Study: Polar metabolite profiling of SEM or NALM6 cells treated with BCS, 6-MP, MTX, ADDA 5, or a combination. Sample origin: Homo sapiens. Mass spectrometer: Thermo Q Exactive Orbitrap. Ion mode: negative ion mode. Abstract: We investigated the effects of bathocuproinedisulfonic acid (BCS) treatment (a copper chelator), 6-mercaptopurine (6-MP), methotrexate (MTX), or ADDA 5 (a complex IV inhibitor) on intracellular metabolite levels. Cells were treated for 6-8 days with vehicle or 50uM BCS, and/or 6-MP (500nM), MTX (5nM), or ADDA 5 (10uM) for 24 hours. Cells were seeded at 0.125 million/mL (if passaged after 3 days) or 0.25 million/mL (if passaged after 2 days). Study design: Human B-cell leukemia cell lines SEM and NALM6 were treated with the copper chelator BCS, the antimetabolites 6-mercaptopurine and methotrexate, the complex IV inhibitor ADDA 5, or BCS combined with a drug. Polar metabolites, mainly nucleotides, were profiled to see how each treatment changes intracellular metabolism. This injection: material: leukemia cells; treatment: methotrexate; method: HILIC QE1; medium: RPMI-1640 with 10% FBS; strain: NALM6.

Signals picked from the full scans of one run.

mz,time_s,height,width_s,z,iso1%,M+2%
378.988,179,1.2e7,4,1,17,-
94.981,179,1.1e7,11,-,-,-
123.999,179,1.0e7,13,-,-,-
229.959,179,1.0e7,4,-,-,-
167.989,179,8.9e6,14,-,-,-
382.948,179,8.9e6,4,1,10,-
289.954,179,7.9e6,5,-,-,-
291.957,179,7.5e6,4,-,-,-
394.966,185,9.4e8,3,-,-,-
259.978,185,1.2e8,4,-,-,-
396.960,185,7.4e7,4,-,-,-
274.985,185,1.7e7,6,-,-,-
381.970,185,1.6e7,6,-,-,-
138.986,186,2.3e8,18,-,-,-
110.991,186,1.3e8,14,1,6,5
152.989,186,9.3e7,6,-,-,-
184.961,186,8.2e7,13,-,-,-
154.963,186,6.8e7,14,1,6,9
350.976,186,5.9e7,4,1,14,9
168.984,186,3.3e7,18,-,-,-
142.963,186,2.9e7,14,-,-,-
126.968,186,2.9e7,16,1,6,-
228.951,186,2.8e7,4,-,-,-
123.009,186,2.1e7,14,1,6,4
107.991,186,2.1e7,16,1,6,5
124.994,186,1.4e7,19,-,-,-
153.067,186,1.3e7,11,-,-,-
136.004,186,1.3e7,13,1,9,-
170.958,186,1.3e7,16,1,8,10
123.056,186,1.3e7,16,-,-,-
114.968,186,1.2e7,14,-,-,-
229.959,186,9.6e6,5,1,7,-
289.954,186,7.7e6,6,1,15,9
641.945,186,7.6e6,3,-,-,-
260.992,187,5.8e7,4,1,9,6
150.986,187,1.1e7,13,-,-,-
245.972,194,3.4e7,4,-,-,-
213.982,194,2.0e7,8,-,-,-
182.010,194,1.6e7,14,-,-,-
410.960,195,1.6e7,9,-,-,-
261.981,195,1.6e7,6,-,-,-
245.982,195,1.6e7,4,-,-,-
426.938,196,1.5e8,5,1,17,11
365.975,196,1.4e7,4,-,-,-
381.970,196,1.4e7,5,-,-,-
350.976,197,1.1e8,5,1,15,8
791.942,197,3.0e7,11,-,-,-
396.971,197,1.3e7,5,-,-,-
257.982,202,3.2e9,3,1,15,11
394.966,202,2.1e9,3,1,17,8
306.986,202,7.1e8,3,1,12,8
138.986,202,4.8e8,6,-,-,-
790.939,202,2.1e8,6,-,-,-
229.987,202,2.1e8,3,1,11,15
110.991,202,1.9e8,8,-,-,-
426.938,202,1.8e8,3,1,15,11
350.976,202,1.7e8,3,1,13,7
169.992,202,1.7e8,10,1,6,4
152.989,202,1.4e8,10,-,-,-
275.980,202,7.2e7,3,-,-,-
273.977,202,6.8e7,3,1,7,8
122.991,202,6.4e7,8,-,-,-
303.975,202,5.7e7,3,1,13,7
184.961,202,5.2e7,13,-,-,-
232.974,202,4.6e7,3,-,-,-
196.979,202,4.4e7,13,-,-,-
276.988,202,4.2e7,4,-,-,-
205.987,202,4.0e7,10,-,-,-
138.020,202,3.6e7,10,-,-,-
233.982,202,2.9e7,3,1,10,-
245.982,202,2.5e7,3,1,12,8
260.992,202,2.2e7,3,1,16,9
199.010,202,2.2e7,8,-,-,-
261.981,202,2.2e7,3,-,-,-
292.965,202,2.0e7,3,-,-,-
242.982,202,2.0e7,3,1,7,-
140.982,202,1.9e7,25,-,-,-
227.005,202,1.8e7,3,-,-,-
365.975,202,1.6e7,3,-,-,-
213.992,202,1.6e7,18,-,-,-
228.013,202,1.5e7,3,1,8,-
216.979,202,1.5e7,22,-,-,-
319.970,202,1.4e7,3,1,11,-
193.008,202,1.3e7,14,-,-,-
381.971,202,1.2e7,3,-,-,-
244.974,202,1.1e7,3,-,-,-
172.023,202,1.0e7,8,-,-,-
106.996,202,1.0e7,10,-,-,-
230.982,202,9.4e6,4,-,-,-
136.004,202,8.2e6,11,-,-,-
203.995,202,7.8e6,8,-,-,-
153.997,203,5.0e8,10,1,7,5
641.945,204,1.7e7,6,1,28,15
625.950,204,1.4e7,6,1,26,-
257.982,205,1.9e9,6,1,13,10
306.986,205,4.1e8,5,1,12,9
350.976,205,1.5e8,3,1,13,7
229.987,205,1.1e8,5,1,11,14
273.977,205,3.8e7,6,-,-,-
276.988,205,2.7e7,4,-,-,-
